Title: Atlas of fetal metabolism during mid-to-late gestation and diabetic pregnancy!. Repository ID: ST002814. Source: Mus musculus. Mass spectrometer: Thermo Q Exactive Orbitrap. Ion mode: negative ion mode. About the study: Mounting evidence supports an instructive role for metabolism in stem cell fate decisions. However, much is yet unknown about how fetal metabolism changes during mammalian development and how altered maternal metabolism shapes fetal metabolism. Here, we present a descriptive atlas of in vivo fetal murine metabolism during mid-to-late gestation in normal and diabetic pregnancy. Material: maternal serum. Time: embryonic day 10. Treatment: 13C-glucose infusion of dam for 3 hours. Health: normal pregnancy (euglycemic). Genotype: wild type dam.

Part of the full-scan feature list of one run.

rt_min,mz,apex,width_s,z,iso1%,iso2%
16.87,240.8945,2.9e5,21,-,-,-
16.87,182.9953,2.0e5,18,-,-,-
16.92,682.6455,5.3e5,15,-,-,-
16.92,802.5844,5.1e5,12,-,-,-
16.92,840.5398,5.0e5,12,-,-,-
16.92,740.5835,4.9e5,12,-,-,-
16.92,569.6997,4.7e5,12,-,-,-
16.92,341.8187,4.4e5,21,-,-,-
16.92,194.9063,4.3e5,21,-,-,-
16.92,280.8486,4.3e5,24,-,-,-
16.92,220.9733,4.2e5,21,-,-,-
16.92,704.6285,4.1e5,12,-,-,-
16.92,878.4968,4.0e5,9,-,-,-
16.92,551.7211,4.0e5,9,-,-,-
16.92,742.6472,3.9e5,12,-,-,-
16.92,362.7935,3.8e5,21,-,-,-
16.92,220.8948,3.8e5,24,-,-,-
16.92,384.8400,3.7e5,21,-,-,-
16.92,606.7334,3.5e5,15,-,-,-
16.92,489.7534,3.4e5,15,-,-,-
16.92,782.6009,3.4e5,12,-,-,-
16.92,538.6997,3.3e5,12,-,-,-
16.92,704.6902,3.2e5,12,-,-,-
16.92,501.7430,2.9e5,15,-,-,-
16.92,116.9514,2.1e5,44,-,-,-
16.97,160.9250,5.7e5,24,-,-,-
16.97,508.7310,5.6e5,15,-,-,-
16.97,509.7298,5.4e5,12,-,-,-
16.97,578.6835,5.4e5,19,-,-,-
16.97,116.9614,4.9e5,31,-,-,-
16.97,97.9821,4.8e5,38,-,-,-
16.97,161.0015,4.8e5,31,-,-,-
16.97,856.5136,4.7e5,12,-,-,-
16.97,780.6031,4.4e5,12,-,-,-
16.97,720.6019,4.3e5,15,-,-,-
16.97,385.8085,4.2e5,15,-,-,-
16.97,160.9547,4.2e5,28,-,-,-
16.97,608.6864,4.1e5,12,-,-,-
16.97,756.5581,4.1e5,12,-,-,-
16.97,154.8922,4.0e5,25,-,-,-
16.97,500.7054,4.0e5,18,-,-,-
16.97,820.5568,3.9e5,12,-,-,-
16.97,490.7524,3.8e5,15,-,-,-
16.97,820.6211,3.4e5,18,-,-,-
16.97,482.7975,3.4e5,21,-,-,-
16.97,418.7603,3.4e5,21,-,-,-
16.97,554.6727,3.3e5,15,-,-,-
16.97,198.8936,3.3e5,15,-,-,-
16.97,378.8062,3.3e5,18,-,-,-
16.97,628.6636,3.0e5,12,-,-,-
16.97,894.4706,3.0e5,12,-,-,-
16.97,858.5122,3.0e5,12,-,-,-
16.97,600.6614,2.9e5,15,-,-,-
16.97,582.7526,2.8e5,27,-,-,-
16.97,758.5559,2.8e5,12,-,-,-
16.97,198.9113,2.8e5,28,-,-,-
16.97,662.6647,2.7e5,15,-,-,-
16.97,160.9536,2.6e5,31,-,-,-
16.97,220.7964,2.6e5,18,-,-,-
16.97,215.9303,2.5e5,18,-,-,-
16.97,462.7498,2.5e5,15,-,-,-
16.97,324.8378,2.3e5,25,-,-,-
16.97,424.7942,1.9e5,25,-,-,-
16.97,674.6117,1.9e5,12,-,-,-
16.97,138.9898,1.8e5,24,-,-,-
16.97,154.9193,1.7e5,29,-,-,-
16.97,150.9454,1.6e5,22,-,-,-
17.02,517.7171,5.4e5,18,1,37,-
17.02,159.9636,5.2e5,27,-,-,-
17.02,236.8698,5.1e5,28,-,-,-
17.02,872.4883,5.1e5,15,-,-,-
17.02,497.7402,5.1e5,15,-,-,-
17.02,678.6375,5.0e5,22,-,-,-
17.02,736.5756,4.8e5,18,-,-,-
17.02,498.7396,4.5e5,15,-,-,-
17.02,836.5307,4.4e5,15,-,-,-
17.02,636.6518,4.2e5,12,-,-,-
17.02,760.6195,4.0e5,15,-,-,-
17.02,567.6954,3.9e5,19,-,-,-
17.02,566.6956,3.9e5,19,-,-,-
17.02,354.8266,3.8e5,19,-,-,-
17.02,798.5765,3.7e5,15,-,-,-
17.02,772.5319,3.7e5,15,-,-,-
17.02,874.4859,3.5e5,15,-,-,-
17.02,72.9613,3.4e5,27,-,-,-
17.02,597.6960,3.3e5,15,-,-,-
17.02,547.7181,3.3e5,15,-,-,-
17.02,154.9070,3.2e5,18,-,-,-
17.02,722.6639,3.1e5,18,-,-,-
17.02,363.8267,2.9e5,22,-,-,-
17.02,635.6515,2.8e5,12,-,-,-
17.02,858.5770,2.7e5,19,-,-,-
17.02,548.7176,2.6e5,19,-,-,-
17.02,774.5308,2.6e5,9,-,-,-
17.02,447.7624,2.6e5,15,-,-,-
17.02,236.8758,2.4e5,25,-,-,-
17.02,700.6184,2.0e5,12,-,-,-
17.02,182.9088,1.8e5,29,-,-,-
17.02,685.6296,1.7e5,12,-,-,-
17.02,97.9633,1.5e5,28,-,-,-
17.02,100.9629,1.4e5,35,-,-,-
17.07,524.7048,5.6e5,19,-,-,-
17.07,296.8221,5.5e5,22,-,-,-
17.07,540.7241,5.2e5,22,-,-,-
17.07,141.9719,5.2e5,38,-,-,-
17.07,750.5506,5.1e5,19,-,-,-
17.07,378.7672,5.0e5,22,-,-,-
17.07,600.7257,4.6e5,22,-,-,-
17.07,174.9225,4.3e5,32,-,-,-
17.07,303.8246,4.2e5,25,-,-,-
17.07,585.6740,4.2e5,12,-,-,-
17.07,394.7798,4.2e5,19,-,-,-
17.07,160.9422,4.2e5,28,-,-,-
17.07,516.6787,4.0e5,19,-,-,-
17.07,836.5945,3.8e5,19,-,-,-
17.07,625.6598,3.8e5,16,1,46,66
17.07,568.6481,3.7e5,19,-,-,-
17.07,776.5932,3.6e5,19,-,-,-
17.07,698.6827,3.6e5,19,-,-,-
17.07,752.5488,3.6e5,19,-,-,-
17.07,640.6801,3.6e5,22,-,-,-
17.07,310.8370,3.5e5,19,-,-,-
17.07,555.7051,3.4e5,13,-,-,-
17.07,202.9000,3.1e5,32,-,-,-
17.07,456.7484,3.1e5,13,-,-,-
17.07,219.8807,3.0e5,28,-,-,-
17.07,686.6289,2.8e5,12,-,-,-
17.07,788.5052,2.7e5,13,-,-,-
17.07,616.6347,2.7e5,19,-,-,-
17.07,890.4595,2.6e5,13,-,-,-
17.07,616.6736,2.6e5,15,-,-,-
17.07,667.6509,2.5e5,12,-,-,-
17.07,666.6523,2.5e5,9,-,-,-
17.07,196.9245,2.4e5,25,-,-,-
17.07,598.6958,2.4e5,9,-,-,-
17.07,302.8556,2.4e5,22,-,-,-
17.07,700.6815,2.3e5,19,-,-,-
17.07,716.5927,2.3e5,16,-,-,-
17.07,570.6462,2.2e5,16,-,-,-
17.07,240.8622,2.2e5,25,-,-,-
17.07,648.6733,2.2e5,12,-,-,-
17.07,179.9280,1.9e5,22,-,-,-
17.07,116.9646,1.7e5,29,-,-,-
17.12,357.7927,5.6e5,22,-,-,-
17.12,525.7036,5.3e5,16,1,46,-
17.12,738.6376,4.8e5,22,-,-,-
17.12,154.9344,4.4e5,25,-,-,-
17.12,812.5515,4.3e5,19,-,-,-
17.12,478.7232,4.2e5,22,-,-,-
17.12,774.5945,4.1e5,19,-,-,-
17.12,505.7268,4.0e5,19,-,-,-
17.12,852.5052,3.9e5,16,-,-,-
17.12,198.8944,3.8e5,26,-,-,-
17.12,814.5497,3.7e5,19,-,-,-
17.12,506.7260,3.6e5,19,-,-,-
17.12,838.5946,3.3e5,13,-,-,-
17.12,72.9747,3.3e5,31,-,-,-
17.12,888.4618,3.3e5,13,-,-,-
17.12,403.7800,3.2e5,16,-,-,-
17.12,850.5061,3.1e5,19,-,-,-
17.12,134.9685,2.8e5,44,-,-,-
17.12,455.7494,2.7e5,19,-,-,-
17.12,556.7034,2.7e5,16,-,-,-
17.12,434.7336,2.6e5,19,-,-,-
17.12,486.7492,2.6e5,13,-,-,-
17.12,362.8580,2.5e5,25,-,-,-
17.12,179.9090,2.5e5,28,-,-,-
17.12,798.6392,2.4e5,19,-,-,-
17.12,507.7256,2.4e5,13,-,-,-
17.12,236.8437,2.3e5,25,-,-,-
17.12,158.9100,2.3e5,22,-,-,-
17.12,594.6598,2.3e5,16,-,-,-
17.12,605.6824,2.1e5,19,-,-,-
17.12,236.8098,2.0e5,13,-,-,-
17.12,263.8709,2.0e5,16,-,-,-
17.12,876.5497,1.9e5,16,-,-,-
17.12,898.5940,1.8e5,19,-,-,-
17.12,725.6164,1.4e5,13,-,-,-
17.12,359.7907,1.4e5,16,-,-,-
17.12,160.9197,1.4e5,13,-,-,-
17.18,236.9015,5.3e5,25,-,-,-
17.18,198.9776,4.2e5,32,-,-,-
17.18,198.9358,3.7e5,25,-,-,-
17.18,116.9404,3.6e5,25,-,-,-
17.18,154.9645,3.2e5,32,-,-,-
17.18,154.9076,3.0e5,26,-,-,-
17.18,72.9846,3.0e5,35,-,-,-
17.18,210.8802,2.1e5,22,-,-,-
17.18,159.0048,1.9e5,38,-,-,-
17.18,198.8652,1.7e5,13,-,-,-
17.18,694.6156,1.5e5,13,-,-,-
17.18,116.9754,1.5e5,27,-,-,-
17.23,236.8221,5.6e5,32,-,-,-
17.23,160.9266,4.2e5,29,-,-,-
17.23,160.9715,4.0e5,25,-,-,-
17.23,198.8746,3.8e5,29,-,-,-
17.23,154.9365,3.0e5,29,-,-,-
17.23,154.8938,2.9e5,23,-,-,-
17.23,116.9666,2.5e5,26,-,-,-
17.23,182.9537,7.8e4,17,-,-,-
